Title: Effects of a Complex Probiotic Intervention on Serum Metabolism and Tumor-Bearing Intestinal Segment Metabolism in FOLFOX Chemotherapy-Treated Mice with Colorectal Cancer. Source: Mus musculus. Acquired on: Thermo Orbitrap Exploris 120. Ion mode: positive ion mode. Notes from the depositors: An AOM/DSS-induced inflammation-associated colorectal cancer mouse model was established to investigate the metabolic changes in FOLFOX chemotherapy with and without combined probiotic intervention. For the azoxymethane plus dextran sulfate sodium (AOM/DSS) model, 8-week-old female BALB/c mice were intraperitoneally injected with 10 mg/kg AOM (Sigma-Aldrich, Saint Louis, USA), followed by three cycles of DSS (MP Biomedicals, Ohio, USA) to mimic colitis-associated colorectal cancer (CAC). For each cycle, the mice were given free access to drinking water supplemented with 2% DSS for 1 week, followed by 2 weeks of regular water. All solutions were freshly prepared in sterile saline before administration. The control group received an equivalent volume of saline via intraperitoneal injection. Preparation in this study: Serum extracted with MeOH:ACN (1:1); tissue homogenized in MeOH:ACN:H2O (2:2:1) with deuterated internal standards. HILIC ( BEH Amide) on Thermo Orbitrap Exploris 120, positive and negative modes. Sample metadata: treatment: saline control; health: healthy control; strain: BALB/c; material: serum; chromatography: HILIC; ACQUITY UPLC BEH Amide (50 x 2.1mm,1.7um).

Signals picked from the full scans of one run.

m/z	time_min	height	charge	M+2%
515.277	0.75	1.1e5	-	-
907.529	0.75	1.1e5	-	-
776.581	0.76	2.9e6	1	-
774.564	0.76	1.4e6	1	-
766.538	0.76	1.0e6	1	-
307.108	0.76	4.6e5	-	-
85.076	0.76	4.5e5	-	-
881.505	0.76	3.8e5	-	-
181.097	0.76	3.6e5	-	-
147.055	0.76	3.4e5	-	-
491.277	0.76	3.0e5	-	-
493.293	0.76	2.9e5	-	-
219.076	0.76	2.9e5	-	-
544.340	0.76	2.2e5	-	-
121.032	0.76	2.1e5	-	-
814.537	0.76	2.0e5	-	-
110.071	0.76	2.0e5	-	-
447.347	0.76	1.9e5	-	-
204.077	0.76	1.9e5	-	-
291.080	0.76	1.9e5	-	-
472.218	0.76	1.8e5	-	-
141.102	0.76	1.7e5	-	-
304.108	0.76	1.7e5	-	-
113.046	0.76	1.7e5	-	-
503.410	0.76	1.6e5	-	-
152.071	0.76	1.6e5	-	-
174.055	0.76	1.6e5	-	-
438.379	0.76	1.5e5	-	-
322.119	0.76	1.5e5	-	-
801.683	0.76	1.5e5	-	-
867.541	0.76	1.3e5	-	-
205.086	0.76	1.2e5	-	-
142.123	0.76	1.1e5	-	-
353.161	0.76	1.1e5	-	-
352.129	0.76	1.0e5	-	-
111.055	0.78	2.3e6	-	-
88.076	0.78	1.6e6	-	-
108.056	0.78	1.1e6	-	-
178.071	0.78	8.9e5	-	-
171.149	0.78	7.3e5	-	-
509.288	0.78	5.0e5	-	-
758.643	0.78	4.8e5	-	-
167.082	0.78	4.7e5	-	-
524.371	0.78	4.3e5	1	-
306.124	0.78	4.1e5	-	-
148.060	0.78	3.7e5	-	-
84.044	0.78	3.3e5	-	-
189.066	0.78	3.2e5	-	-
245.095	0.78	3.1e5	-	-
157.076	0.78	2.8e5	-	-
568.341	0.78	2.1e5	-	-
88.051	0.78	2.1e5	-	-
245.074	0.78	2.0e5	-	-
345.135	0.78	1.9e5	-	-
242.175	0.78	1.9e5	-	-
126.055	0.78	1.8e5	-	-
883.515	0.78	1.7e5	-	-
818.631	0.78	1.4e5	-	-
538.261	0.78	1.3e5	-	-
142.050	0.78	1.2e5	-	-
137.107	0.78	1.2e5	-	-
144.982	0.79	9.0e5	-	-
72.044	0.79	2.4e5	-	-
678.470	0.79	2.0e5	-	-
893.562	0.79	1.9e5	-	-
228.196	0.79	1.5e5	-	-
473.267	0.79	1.2e5	-	-
192.048	0.80	1.5e6	1	-
209.074	0.80	8.7e5	-	-
221.092	0.80	5.5e5	-	-
339.214	0.80	2.9e5	-	-
289.031	0.80	2.8e5	-	-
137.071	0.80	2.8e5	-	-
291.113	0.80	2.5e5	-	-
204.065	0.80	2.2e5	-	-
232.118	0.80	2.1e5	-	-
282.120	0.80	2.1e5	-	-
139.050	0.80	2.0e5	-	-
522.286	0.80	2.0e5	-	-
311.013	0.80	1.9e5	-	-
331.191	0.80	1.6e5	-	-
355.188	0.80	1.6e5	-	-
211.119	0.80	1.3e5	-	-
100.039	0.81	3.5e5	-	-
308.140	0.81	2.5e5	-	-
326.987	0.81	1.8e5	-	-
146.081	0.81	1.4e5	-	-
320.103	0.81	1.3e5	-	-
177.066	0.82	4.7e5	-	-
173.067	0.82	3.0e5	-	-
300.202	0.82	8.3e4	-	-
100.076	0.83	2.6e5	-	-
533.287	0.83	1.9e5	-	-
337.199	0.83	1.2e5	-	-
162.076	0.83	1.1e5	-	-
510.416	0.83	1.1e5	-	-
493.390	0.83	1.0e5	-	-
131.081	0.83	9.9e4	-	-
179.064	0.83	8.6e4	-	-
519.405	0.84	5.2e5	1	-
750.566	0.84	4.3e5	1	-
536.431	0.84	2.0e5	-	-
257.059	0.84	1.7e5	-	-
561.489	0.84	1.4e5	-	-
417.118	0.84	1.2e5	-	-
283.175	0.84	1.0e5	-	-
477.394	0.84	9.6e4	-	-
327.202	0.84	9.2e4	-	-
175.083	0.85	1.7e6	-	-
103.050	0.85	7.4e5	-	-
237.149	0.85	6.8e5	-	-
115.050	0.85	2.6e5	-	-
85.040	0.85	2.4e5	-	-
235.119	0.85	1.9e5	-	-
351.178	0.85	1.8e5	-	-
289.183	0.85	1.6e5	-	-
579.499	0.85	1.5e5	-	-
202.217	0.85	1.5e5	-	-
517.388	0.85	1.5e5	-	-
171.055	0.85	1.5e5	-	-
564.462	0.85	1.3e5	-	-
539.431	0.85	1.3e5	-	-
541.387	0.85	1.2e5	-	-
180.088	0.85	9.0e4	-	-
679.261	0.85	8.9e4	-	-
197.064	0.86	1.7e6	1	-
213.038	0.86	4.3e5	-	-
87.055	0.86	2.5e5	-	-
166.050	0.86	1.5e5	-	-
70.029	0.86	1.0e5	-	-
221.154	0.86	9.8e4	-	-
206.093	0.86	9.0e4	-	-
146.980	0.88	4.4e5	-	-
97.040	0.88	2.2e5	-	-
209.023	0.88	1.6e5	-	-
449.363	0.88	1.4e5	-	-
312.217	0.88	1.4e5	-	-
789.554	0.88	1.3e5	-	-
219.174	0.88	8.2e4	-	-
156.138	0.88	7.7e4	-	-
239.164	0.89	2.9e5	-	-
311.183	0.89	2.3e5	-	-
191.077	0.89	2.3e5	-	-
103.039	0.89	1.8e5	-	-
132.987	0.89	1.4e5	-	-
88.039	0.89	1.2e5	-	-
227.994	0.89	1.2e5	-	-
722.568	0.89	9.5e4	-	-
845.530	0.89	9.3e4	-	-
549.260	0.89	8.2e4	-	-
213.059	0.90	8.9e5	-	-
229.033	0.90	3.8e5	-	-
143.082	0.90	1.9e5	-	-
293.114	0.90	1.8e5	-	-
154.098	0.90	1.8e5	-	-
148.961	0.90	1.3e5	-	-
148.072	0.90	1.2e5	-	-
531.307	0.90	1.2e5	-	-
601.278	0.90	1.1e5	-	-
195.123	0.90	9.6e4	-	-
350.114	0.90	9.3e4	-	-
122.060	0.90	9.0e4	-	-
369.204	0.90	8.7e4	-	-
237.159	0.90	8.4e4	-	-
343.119	0.90	8.3e4	-	-
362.150	0.90	6.7e4	-	-
329.140	0.91	4.0e5	1	-
353.231	0.91	1.5e5	-	-
393.225	0.91	1.4e5	-	-
238.155	0.91	1.0e5	-	-
230.092	0.91	9.8e4	-	-
339.290	0.91	8.9e4	-	-
173.090	0.91	8.9e4	-	-
854.556	0.91	7.8e4	-	-
120.081	0.91	6.7e4	-	-
457.023	0.92	7.5e5	1	-
137.046	0.92	6.8e5	-	-
300.254	0.92	3.5e5	-	-
186.066	0.92	2.7e5	-	-
390.156	0.92	2.5e5	-	-
531.270	0.92	1.8e5	-	-
270.113	0.92	1.7e5	-	-
347.150	0.92	1.6e5	-	-
243.010	0.92	1.2e5	-	-
323.183	0.92	1.0e5	-	-
636.315	0.92	1.0e5	-	-
547.245	0.92	1.0e5	-	-
718.539	0.92	9.2e4	-	-
721.558	0.92	8.4e4	-	-
145.076	0.93	1.5e6	-	-
130.159	0.93	8.8e5	-	-
441.049	0.93	5.7e5	1	-
258.984	0.93	3.1e5	-	-
274.958	0.93	2.5e5	-	-
472.997	0.93	2.1e5	-	-
130.050	0.93	1.8e5	-	-
388.141	0.93	1.0e5	-	-
479.006	0.93	9.4e4	-	-
850.570	0.93	9.4e4	-	-
205.061	0.93	8.0e4	-	-
878.576	0.93	7.7e4	-	-
324.134	0.93	6.9e4	-	-
139.988	0.93	6.3e4	-	-
289.064	0.94	1.0e6	1	-
120.065	0.94	1.0e6	-	-
222.058	0.94	3.6e5	-	-
90.055	0.94	3.4e5	-	-
650.440	0.94	2.1e5	1	-
829.680	0.94	1.5e5	1	-
139.123	0.94	1.5e5	-	-
139.042	0.94	1.2e5	-	-
453.343	0.94	1.2e5	-	-
215.064	0.94	1.2e5	-	-
351.145	0.94	9.5e4	-	-
361.129	0.94	8.7e4	-	-
180.102	0.94	8.5e4	-	-
375.145	0.94	8.0e4	-	-
342.134	0.94	7.8e4	-	-
923.504	0.94	7.4e4	-	-
872.559	0.94	7.0e4	-	-
123.055	0.94	6.6e4	-	-
140.118	0.95	4.6e5	-	-
174.066	0.95	1.9e5	-	-
596.416	0.95	1.3e5	-	-
467.278	0.95	9.3e4	-	-
485.287	0.95	8.6e4	-	-
121.966	0.95	7.0e4	-	-
321.060	0.96	6.2e5	-	-
305.085	0.96	3.9e5	-	-
786.637	0.96	2.5e5	-	-
757.592	0.96	1.8e5	-	-
175.050	0.96	1.7e5	-	-
213.077	0.96	1.4e5	-	-
98.975	0.96	1.4e5	-	-
292.158	0.96	1.2e5	-	-
321.123	0.96	1.1e5	-	-
500.189	0.96	9.6e4	-	-
541.451	0.96	9.0e4	-	-
619.289	0.96	7.3e4	-	-
283.104	0.98	5.5e5	-	-
138.055	0.98	4.8e5	-	-
184.003	0.98	1.3e5	-	-
144.065	0.98	1.1e5	-	-
537.415	0.98	9.5e4	-	-
218.212	0.98	9.2e4	-	-
425.158	0.98	8.2e4	-	-
106.040	0.98	7.3e4	-	-
409.183	0.98	6.9e4	-	-
295.108	0.98	6.7e4	-	-
151.061	0.99	8.4e5	-	-
186.076	0.99	4.5e5	-	-
310.223	0.99	2.0e5	-	-
226.069	0.99	1.2e5	-	-
98.060	0.99	1.1e5	-	-
172.153	0.99	7.1e4	-	-
114.091	1.00	6.7e5	-	-
160.060	1.00	4.3e5	-	-
98.071	1.00	1.8e5	-	-
480.309	1.00	8.7e4	-	-
227.162	1.00	6.3e4	-	-
512.468	1.01	3.9e5	1	-
395.135	1.01	7.6e4	-	-
517.204	1.02	1.3e5	-	-
142.035	1.02	9.0e4	-	-
468.389	1.02	7.3e4	-	-
176.071	1.03	2.1e6	1	-
233.092	1.03	3.8e5	-	-
181.028	1.03	3.7e5	-	-
104.107	1.03	3.7e5	-	-
257.090	1.03	3.0e5	-	-
273.064	1.03	2.8e5	-	-
158.012	1.03	2.3e5	-	-
165.051	1.03	2.2e5	-	-
206.081	1.03	2.1e5	-	-
418.165	1.03	1.6e5	-	-
217.097	1.03	1.0e5	-	-
469.208	1.03	9.0e4	-	-
249.087	1.03	8.9e4	-	-
386.200	1.03	7.9e4	-	-
204.066	1.03	7.1e4	-	-
585.476	1.03	6.0e4	-	-
222.020	1.04	1.1e6	-	-
206.046	1.04	8.3e5	-	-
140.002	1.04	7.0e5	-	-
375.130	1.04	3.3e5	-	-
139.915	1.04	1.7e5	-	-
234.101	1.04	1.6e5	-	-
224.017	1.04	9.9e4	-	-
401.149	1.04	9.7e4	-	-
905.593	1.04	9.0e4	-	-
141.102	1.04	6.3e4	-	-
115.087	1.04	6.2e4	-	-
199.001	1.05	4.0e5	-	-
199.999	1.05	2.8e5	-	-
200.997	1.05	1.6e5	-	-
107.967	1.05	1.4e5	-	-
277.069	1.05	9.4e4	-	-
157.975	1.05	9.1e4	-	-
123.941	1.05	8.9e4	-	-
150.063	1.05	8.0e4	-	-
251.103	1.05	6.7e4	-	-
176.983	1.05	6.5e4	-	-
659.514	1.05	6.0e4	-	-
174.185	1.07	2.5e5	-	-
510.452	1.07	1.9e5	-	-
252.003	1.07	1.7e5	-	-
311.074	1.07	1.2e5	-	-
293.029	1.07	1.0e5	-	-
743.574	1.07	9.2e4	-	-
571.462	1.07	7.7e4	-	-
613.386	1.07	6.8e4	-	-
759.224	1.07	6.2e4	-	-
433.283	1.07	5.9e4	-	-
158.972	1.08	1.5e5	-	-
227.075	1.08	1.1e5	-	-
123.092	1.08	6.9e4	-	-
233.051	1.08	6.7e4	-	-
249.028	1.09	4.2e5	-	-
190.097	1.09	9.4e4	-	-
126.066	1.09	9.3e4	-	-
375.037	1.10	1.9e5	-	-
776.560	1.10	1.9e5	-	-
484.436	1.10	1.5e5	-	-
253.141	1.10	1.2e5	-	-
478.293	1.10	7.9e4	-	-
234.088	1.10	5.8e4	-	-
136.062	1.11	1.4e6	-	-
324.059	1.11	7.6e5	-	-
554.325	1.11	3.9e5	1	-
409.199	1.11	2.1e5	-	-
836.669	1.11	2.0e5	1	-
829.619	1.11	1.3e5	-	-
289.091	1.11	1.0e5	-	-
459.225	1.11	9.3e4	-	-
239.164	1.11	7.9e4	-	-
243.098	1.12	5.7e5	-	-
127.098	1.12	5.0e5	-	-
308.085	1.12	3.5e5	-	-
510.356	1.12	2.8e5	1	-
530.325	1.12	2.4e5	-	-
340.992	1.12	2.4e5	-	-
424.342	1.12	2.2e5	-	-
416.301	1.12	2.1e5	-	-
454.294	1.12	1.8e5	-	-
204.086	1.12	1.8e5	-	-
339.134	1.12	1.7e5	-	-
331.205	1.12	1.5e5	-	-
475.200	1.12	1.5e5	-	-
213.148	1.12	1.2e5	-	-
259.054	1.12	1.2e5	-	-
397.161	1.12	1.1e5	-	-
831.635	1.12	1.1e5	-	-
266.010	1.12	1.0e5	-	-
161.071	1.12	1.0e5	-	-
239.139	1.12	1.0e5	-	-
276.196	1.12	9.2e4	-	-
300.034	1.12	9.0e4	-	-
323.103	1.12	7.5e4	-	-
154.061	1.13	2.9e6	1	-
286.103	1.13	2.5e6	1	-
129.066	1.13	1.7e6	1	-
363.217	1.13	9.0e5	1	-
267.059	1.13	5.1e5	-	-
112.050	1.13	4.4e5	-	-
162.066	1.13	3.9e5	-	-
96.922	1.13	3.3e5	-	-
165.066	1.13	2.2e5	-	-
351.134	1.13	2.1e5	-	-
498.325	1.13	1.9e5	-	-
401.266	1.13	1.7e5	-	-
132.065	1.13	1.6e5	-	-
114.893	1.13	1.6e5	-	-
496.340	1.13	1.3e5	-	-
98.919	1.13	1.2e5	-	-
508.341	1.13	1.2e5	-	-
203.081	1.14	6.8e5	-	-
220.108	1.14	5.7e5	-	-
85.028	1.14	2.9e5	-	-
335.222	1.14	2.9e5	-	-
777.590	1.14	2.8e5	-	-
210.133	1.14	1.8e5	-	-
482.324	1.14	1.8e5	-	-
305.976	1.14	1.5e5	-	-
89.035	1.14	1.5e5	-	-
179.064	1.14	8.1e4	-	-
245.077	1.15	1.9e6	1	-
257.113	1.15	1.1e6	1	-
326.125	1.15	3.7e5	-	-
361.274	1.15	2.6e5	-	-
290.002	1.15	2.4e5	-	-
396.311	1.15	2.2e5	-	-
91.966	1.15	2.1e5	-	-
169.061	1.15	1.9e5	-	-
291.999	1.15	1.8e5	-	-
282.279	1.15	1.6e5	-	-
733.997	1.17	1.4e6	-	-
732.000	1.17	1.2e6	-	-
735.994	1.17	1.2e6	-	-
343.263	1.17	9.1e5	1	-
730.003	1.17	6.3e5	-	-
